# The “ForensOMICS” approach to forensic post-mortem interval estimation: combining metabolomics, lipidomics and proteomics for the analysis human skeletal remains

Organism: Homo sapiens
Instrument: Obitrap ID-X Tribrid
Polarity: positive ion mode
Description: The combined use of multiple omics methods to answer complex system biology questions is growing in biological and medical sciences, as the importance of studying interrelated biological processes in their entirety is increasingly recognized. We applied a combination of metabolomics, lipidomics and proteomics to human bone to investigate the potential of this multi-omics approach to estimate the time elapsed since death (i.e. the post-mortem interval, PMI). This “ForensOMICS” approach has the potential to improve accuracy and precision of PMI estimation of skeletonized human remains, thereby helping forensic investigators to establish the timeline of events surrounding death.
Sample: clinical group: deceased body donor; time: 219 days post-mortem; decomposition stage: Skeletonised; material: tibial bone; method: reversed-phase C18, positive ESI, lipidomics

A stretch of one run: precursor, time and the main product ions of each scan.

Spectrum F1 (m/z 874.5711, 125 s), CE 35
strong (>30%): 227.2001
medium (5-30%): 158.1803 163.9341 196.9726 202.7659 371.2227 463.3921 657.6844 828.4950

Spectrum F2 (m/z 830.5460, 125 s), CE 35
strong (>30%): 785.5349
medium (5-30%): 120.0803 185.1279 199.1799 227.1748 227.2000 233.1644 261.1592 298.2118 332.1963 514.3459 559.3677 672.4516 740.5136 757.5404 784.5322
weak (<5%): 228.1783 299.2150 374.2444 375.2476 627.4315 767.5264

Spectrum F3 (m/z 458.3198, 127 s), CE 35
strong (>30%): 89.0595 108.1084 121.0644 135.1197 150.0439 179.0766 191.1873 458.3191
medium (5-30%): 149.1203

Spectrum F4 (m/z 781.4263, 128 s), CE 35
strong (>30%): 736.5317 781.4276
medium (5-30%): 86.0962 199.1801 227.1750 267.2419 284.1976 397.2801 482.3718 510.3656 623.4488 708.5386 718.5252
weak (<5%): 105.0331 106.8759 106.8988 239.1742 243.1190 369.2861 685.9697

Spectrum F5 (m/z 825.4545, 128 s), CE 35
strong (>30%): 825.4525
medium (5-30%): 199.0345 211.7789 240.1940 253.1889 403.1279 579.0784 644.0110 760.9954 800.6030
weak (<5%): 108.9872 118.9690 136.1464

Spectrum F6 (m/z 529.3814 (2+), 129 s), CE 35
strong (>30%): 105.0695 133.0856 173.4624
medium (5-30%): 105.0735 108.1358 111.6697 171.2993 177.1115 180.8343 180.8536 195.0457 207.0662 213.1425 221.1385 240.0732 253.5166 263.8615 268.7118 318.3394 505.8674 746.4260 922.9476

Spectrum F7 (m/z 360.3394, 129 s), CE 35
strong (>30%): 324.3620 360.3392
medium (5-30%): 307.8725 355.9162

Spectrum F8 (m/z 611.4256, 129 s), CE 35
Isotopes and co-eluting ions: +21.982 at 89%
strong (>30%): 84.0805 159.0916 287.2722 309.8921 353.7484 370.6931 453.3430 462.7028 611.4289

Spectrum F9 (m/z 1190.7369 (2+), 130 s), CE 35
strong (>30%): 173.4604 187.1075 376.2230 489.3072 537.8155 618.3488 622.8677 623.3684 679.4094 731.4325 732.4365 862.4689 863.4688 913.0594 913.5659 948.5798 949.0848 975.5538 1005.6248 1040.6392 1074.6224 1173.6865

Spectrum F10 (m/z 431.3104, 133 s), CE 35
strong (>30%): 145.0603 149.0128

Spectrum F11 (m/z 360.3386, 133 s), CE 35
strong (>30%): 203.0465 259.1089 360.3391
medium (5-30%): 64.0801 157.1511 282.8631 315.1711

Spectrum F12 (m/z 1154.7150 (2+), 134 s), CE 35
strong (>30%): 173.4585 618.3483 731.4351 975.5550
medium (5-30%): 206.7845 284.1953 424.1624 531.0362 623.3663 632.4132 750.9523 781.1336 862.4718 893.0626 913.0682 913.5688 948.5842 1005.1279 1057.3470 1067.5564 1173.6913 1194.7466

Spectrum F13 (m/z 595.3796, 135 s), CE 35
strong (>30%): 595.3813
medium (5-30%): 87.0438 89.0596 113.0098 121.8628 133.0856 225.1812 310.9434 404.0896

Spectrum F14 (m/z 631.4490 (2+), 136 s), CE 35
strong (>30%): 173.4569 173.4664
medium (5-30%): 119.7060 125.8090 133.0855 136.1916 177.0439 177.1116 181.5271 217.7843 234.5538 256.4791 489.6006 566.1139 791.9540 1024.9840 1229.4377

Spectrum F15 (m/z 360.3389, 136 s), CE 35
strong (>30%): 360.3383
medium (5-30%): 66.8884 78.9193 86.9001 114.8631 116.1486 203.0465 259.1085

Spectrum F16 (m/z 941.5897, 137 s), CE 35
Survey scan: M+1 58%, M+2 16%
strong (>30%): 848.5004
medium (5-30%): 124.0004 140.1257 147.0760 231.0540 264.9099 286.0740 287.3119 321.2388 403.1928 404.1971 431.3357 523.2576 546.9043 558.3756 662.0676 701.7861 755.9603 830.4886

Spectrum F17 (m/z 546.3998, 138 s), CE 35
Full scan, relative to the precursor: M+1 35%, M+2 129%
strong (>30%): 89.0594 133.0856 247.2050 291.2317 403.2331 529.3725 546.4078
medium (5-30%): 73.0280 85.1011 101.9124 121.0645 124.9996 147.0803 165.0903 177.1121 184.0731 258.1797 273.2204 335.2578 466.9564 483.3529

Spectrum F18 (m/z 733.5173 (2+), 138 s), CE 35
strong (>30%): 735.5222
medium (5-30%): 147.3552 173.4605
weak (<5%): 147.3472 147.3659 147.3760 266.2838 717.4604

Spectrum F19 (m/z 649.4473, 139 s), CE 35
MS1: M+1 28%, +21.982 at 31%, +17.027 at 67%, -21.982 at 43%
strong (>30%): 649.4489
medium (5-30%): 89.0594 227.2001
weak (<5%): 102.0590 123.9224 139.9876 190.9792 303.2435 396.4250 522.1414 557.2523 560.9470 632.4109 634.0872

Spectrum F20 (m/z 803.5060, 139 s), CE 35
strong (>30%): 438.4520 507.2715
medium (5-30%): 106.8809 120.1367 158.1110 192.8891 196.9591 229.0876 256.0949

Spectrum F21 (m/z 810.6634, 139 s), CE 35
strong (>30%): 326.3776
weak (<5%): 129.0751 174.8286 181.8801 186.2214 204.2481 266.1064 289.7847 576.2184 793.6921

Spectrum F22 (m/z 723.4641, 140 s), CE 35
strong (>30%): 723.4706
medium (5-30%): 89.9174 139.8277 320.7709 545.0333 576.1793 650.2032 676.8892

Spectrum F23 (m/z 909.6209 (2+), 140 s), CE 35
strong (>30%): 173.4583
medium (5-30%): 177.1120 183.1324 185.2191 203.7211 218.8626 221.1374 283.3671 387.4818 432.3318 481.5759 497.9225 544.6451 1055.2800

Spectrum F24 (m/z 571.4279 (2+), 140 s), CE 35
strong (>30%): 133.0854 173.4594 573.4998
medium (5-30%): 134.0889 172.1792 177.1117 221.1380 264.5436 282.9009 308.1104 346.8135 371.2287 373.2329 425.2703 432.2172 458.1064 555.4360 563.9216 572.9565 573.3598 573.4016 889.9890

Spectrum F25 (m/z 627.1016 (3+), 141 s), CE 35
strong (>30%): 173.4553 173.4649 177.1115 279.2311 591.4481 609.4498
medium (5-30%): 166.4742 173.4866 182.3460 184.4139 241.2153 303.2692 415.2541 648.5001 688.9667 1055.0240 1814.9711

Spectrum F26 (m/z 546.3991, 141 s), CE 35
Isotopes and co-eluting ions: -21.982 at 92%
strong (>30%): 89.0593 114.0461 115.0434 121.0645 133.0855 165.0906 180.0809 185.8799 239.7556 255.9832 278.2389 320.7549 448.8553

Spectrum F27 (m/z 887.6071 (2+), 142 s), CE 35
strong (>30%): 173.4599
medium (5-30%): 149.6155 161.1164 177.1115 184.1438 187.2915 212.3835 229.2818 345.8568 377.2013 397.2419 691.0116 775.0626 828.4905 878.6672 1490.8213 1632.9585

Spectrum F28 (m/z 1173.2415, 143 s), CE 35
strong (>30%): 109.9731 118.8709 147.8119 151.8670 385.7144 558.2715 673.5382 980.6417

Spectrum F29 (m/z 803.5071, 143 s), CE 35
strong (>30%): 101.1070 108.9793 144.9751 212.1771 303.1946 478.0943 548.8607 592.3876 708.0457

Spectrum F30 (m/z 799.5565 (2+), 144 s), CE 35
strong (>30%): 133.0855 173.4610 177.1117 221.1378 799.5537
medium (5-30%): 175.0964 199.1247 243.1513 251.6646 265.1638 309.1897 313.3093 353.2175 357.3357 791.0404 791.5435 1092.6735 1229.8702 1272.8976 1273.8878 1317.9224 1361.9451
